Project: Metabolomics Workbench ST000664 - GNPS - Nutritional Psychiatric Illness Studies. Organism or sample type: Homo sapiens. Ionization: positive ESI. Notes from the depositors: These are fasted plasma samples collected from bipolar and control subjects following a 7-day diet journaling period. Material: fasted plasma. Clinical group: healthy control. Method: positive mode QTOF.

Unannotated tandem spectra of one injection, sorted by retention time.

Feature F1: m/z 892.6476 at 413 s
184.076 [10]
834.600 [100]

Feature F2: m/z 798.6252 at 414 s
184.074 [100]
609.577 [4]
625.515 [4]
626.521 [5]
750.513 [5]
786.595 [49]
787.601 [43]
788.605 [20]

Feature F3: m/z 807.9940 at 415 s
184.074 [48]
185.077 [6]
625.517 [5]
749.508 [5]
786.599 [80]
787.602 [100]
788.607 [36]

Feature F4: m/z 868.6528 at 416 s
184.073 [12]
810.599 [100]
868.647 [19]

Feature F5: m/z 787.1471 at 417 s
86.098 [4]
125.000 [10]
184.073 [100]
184.963 [5]
185.076 [15]
784.080 [5]
785.080 [6]

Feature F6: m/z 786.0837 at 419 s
86.098 [4]
125.000 [11]
184.073 [100]
184.963 [9]
524.369 [8]
784.081 [19]

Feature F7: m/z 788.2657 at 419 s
125.000 [6]
184.074 [100]
185.076 [35]
186.078 [11]
786.080 [6]

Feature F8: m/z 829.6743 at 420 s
184.072 [30]
465.344 [6]
771.614 [11]
811.671 [3]
829.674 [100]

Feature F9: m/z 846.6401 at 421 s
184.073 [14]
787.602 [15]
788.605 [100]
846.644 [40]

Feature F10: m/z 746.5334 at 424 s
184.074 [71]
185.077 [4]
603.534 [12]
604.536 [17]
605.541 [100]

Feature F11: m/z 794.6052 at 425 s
184.074 [19]
653.550 [48]
794.598 [100]

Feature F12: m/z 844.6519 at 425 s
184.074 [12]
786.600 [100]
844.651 [18]

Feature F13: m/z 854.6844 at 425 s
184.073 [11]
796.623 [100]

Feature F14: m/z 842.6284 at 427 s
184.073 [17]
369.353 [7]
659.535 [4]
739.457 [5]
782.502 [14]
783.532 [24]
784.584 [100]
834.595 [6]

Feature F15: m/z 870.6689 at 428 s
184.074 [10]
812.613 [100]
870.665 [13]

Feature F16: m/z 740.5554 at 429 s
337.262 [4]
363.289 [14]
378.280 [5]
404.286 [3]
599.538 [68]
740.560 [100]

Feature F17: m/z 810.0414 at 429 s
184.074 [100]
750.521 [4]

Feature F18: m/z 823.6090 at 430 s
184.074 [100]
185.077 [13]
651.533 [9]
765.610 [5]
775.523 [11]
812.615 [78]
813.620 [8]
820.998 [4]

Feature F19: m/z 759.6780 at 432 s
125.001 [7]
184.074 [100]
184.963 [4]
741.627 [15]
757.202 [10]

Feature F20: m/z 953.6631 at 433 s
184.074 [16]
759.638 [100]
953.657 [23]

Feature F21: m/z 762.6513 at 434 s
125.000 [7]
184.074 [100]
185.076 [4]
760.158 [12]

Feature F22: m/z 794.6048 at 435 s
184.074 [24]
526.331 [1]
653.550 [16]
794.600 [100]

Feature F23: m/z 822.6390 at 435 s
184.073 [19]
185.076 [2]
763.596 [5]
764.604 [41]
822.632 [100]

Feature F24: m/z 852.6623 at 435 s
184.073 [12]
794.604 [100]

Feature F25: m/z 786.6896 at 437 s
125.001 [4]
184.074 [100]
185.076 [22]
768.645 [7]
784.129 [9]

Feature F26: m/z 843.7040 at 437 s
184.074 [20]
785.651 [100]

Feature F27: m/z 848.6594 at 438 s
184.074 [15]
789.614 [15]
790.621 [100]
848.656 [57]

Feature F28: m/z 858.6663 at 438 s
184.074 [11]
800.614 [100]

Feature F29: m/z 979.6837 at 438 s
184.073 [17]
785.653 [100]
979.680 [19]

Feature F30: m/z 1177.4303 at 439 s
184.072 [24]
759.621 [24]
762.590 [16]
781.598 [25]
785.656 [100]
788.616 [52]
789.601 [54]
789.637 [32]
796.624 [14]
807.646 [23]
810.610 [15]
811.677 [58]
813.624 [17]
983.622 [20]

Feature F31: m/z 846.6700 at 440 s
184.074 [12]
788.613 [100]
846.661 [17]

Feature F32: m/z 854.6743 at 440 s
184.074 [12]
796.618 [100]
854.668 [14]

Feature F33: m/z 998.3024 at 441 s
221.089 [13]
266.998 [10]
281.049 [20]
341.019 [33]
355.077 [62]
371.102 [100]
371.124 [13]
429.083 [61]
445.109 [28]
445.138 [15]
503.100 [22]
519.135 [18]
963.220 [19]
963.275 [22]

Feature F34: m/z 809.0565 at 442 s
184.074 [79]
361.273 [9]
624.560 [9]
625.509 [7]
625.571 [84]
626.564 [10]
721.560 [8]
748.551 [10]
749.565 [100]
750.537 [5]
750.569 [7]
788.609 [16]
788.641 [6]
789.616 [13]

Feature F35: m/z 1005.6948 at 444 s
184.075 [13]
811.597 [4]
811.668 [100]
1005.694 [21]

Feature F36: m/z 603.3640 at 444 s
215.148 [8]
259.022 [28]
370.343 [100]
409.459 [12]
522.594 [66]
522.621 [40]
584.555 [56]
585.578 [51]

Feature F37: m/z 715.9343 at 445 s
321.214 [82]
339.220 [8]
339.286 [10]
370.372 [10]
378.285 [9]
413.302 [19]
413.785 [27]
413.810 [10]
414.298 [9]
504.360 [7]
506.357 [100]
575.538 [9]
680.543 [6]
715.938 [58]

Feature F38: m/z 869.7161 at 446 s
184.073 [18]
811.665 [100]
869.710 [16]

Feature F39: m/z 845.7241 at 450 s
184.074 [13]
786.597 [8]
787.607 [100]

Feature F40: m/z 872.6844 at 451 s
184.074 [11]
814.631 [100]
872.677 [22]

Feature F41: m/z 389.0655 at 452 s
116.969 [28]
134.979 [4]
195.037 [100]
371.055 [19]
389.064 [5]

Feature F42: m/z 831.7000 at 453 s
184.074 [35]
773.654 [100]
831.694 [87]

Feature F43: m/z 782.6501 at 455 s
184.073 [53]
262.252 [27]
584.578 [11]
599.497 [7]
602.586 [45]
620.599 [6]
641.576 [6]
723.483 [7]
723.513 [7]
764.636 [100]

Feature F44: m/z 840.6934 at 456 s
184.074 [99]
782.567 [100]

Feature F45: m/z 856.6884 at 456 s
184.072 [13]
796.643 [9]
798.640 [100]

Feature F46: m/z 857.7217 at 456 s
184.074 [17]
799.665 [100]
857.714 [19]

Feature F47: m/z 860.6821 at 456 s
184.075 [10]
801.534 [4]
802.635 [100]

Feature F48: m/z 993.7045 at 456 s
184.074 [13]
799.666 [100]
993.694 [22]

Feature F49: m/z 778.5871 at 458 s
184.074 [9]
294.317 [5]
307.291 [5]
359.248 [7]
387.290 [100]
392.294 [47]
420.322 [6]
448.309 [5]
510.293 [12]
637.559 [34]
637.609 [6]
720.566 [12]
743.605 [7]

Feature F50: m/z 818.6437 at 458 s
184.073 [17]
759.532 [5]
760.584 [100]
818.638 [100]

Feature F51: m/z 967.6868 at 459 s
184.074 [17]
772.621 [5]
773.649 [100]
799.674 [5]

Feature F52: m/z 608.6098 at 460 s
59.063 [26]
311.266 [4]
337.264 [3]
337.278 [7]
384.144 [3]
440.209 [11]
496.264 [16]
552.328 [28]
573.472 [9]
573.496 [4]
591.346 [3]
591.357 [4]
591.493 [5]
608.606 [100]

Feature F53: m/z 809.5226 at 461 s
184.073 [5]
615.497 [8]
626.582 [53]
750.575 [100]

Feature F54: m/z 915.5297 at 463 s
195.037 [12]
253.090 [34]
721.507 [100]
836.672 [4]
857.465 [5]
857.495 [4]
915.542 [9]

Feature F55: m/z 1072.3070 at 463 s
266.999 [2]
281.053 [3]
341.018 [4]
355.071 [16]
371.104 [15]
429.093 [10]
445.118 [9]
503.110 [4]
519.140 [2]
1037.227 [2]
1037.255 [3]
1037.286 [3]
1068.904 [2]
1072.295 [100]

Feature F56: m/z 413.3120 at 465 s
146.876 [6]
148.891 [7]
162.950 [25]
184.078 [5]
222.018 [4]
232.985 [32]
250.996 [10]
264.267 [11]
264.285 [5]
293.006 [44]
311.014 [14]
378.296 [3]
404.309 [32]
413.313 [100]

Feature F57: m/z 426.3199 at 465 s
118.920 [2]
162.948 [19]
180.960 [1]
222.021 [5]
264.271 [13]
285.683 [1]
294.187 [1]
307.208 [2]
404.326 [3]
417.312 [17]
417.820 [1]
426.321 [100]

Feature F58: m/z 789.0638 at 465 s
125.001 [4]
184.075 [100]
185.078 [20]
770.664 [6]

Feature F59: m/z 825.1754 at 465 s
184.074 [88]
185.077 [6]
652.610 [15]
653.605 [15]
766.547 [8]
776.589 [28]
777.592 [24]
813.690 [100]
814.692 [88]
825.174 [20]

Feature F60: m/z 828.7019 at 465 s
184.074 [44]
264.271 [7]
282.287 [5]
630.613 [20]
647.611 [5]
648.620 [38]
648.644 [22]
652.585 [5]
666.641 [100]
768.516 [6]
768.541 [14]
770.599 [22]
776.565 [5]
810.674 [47]
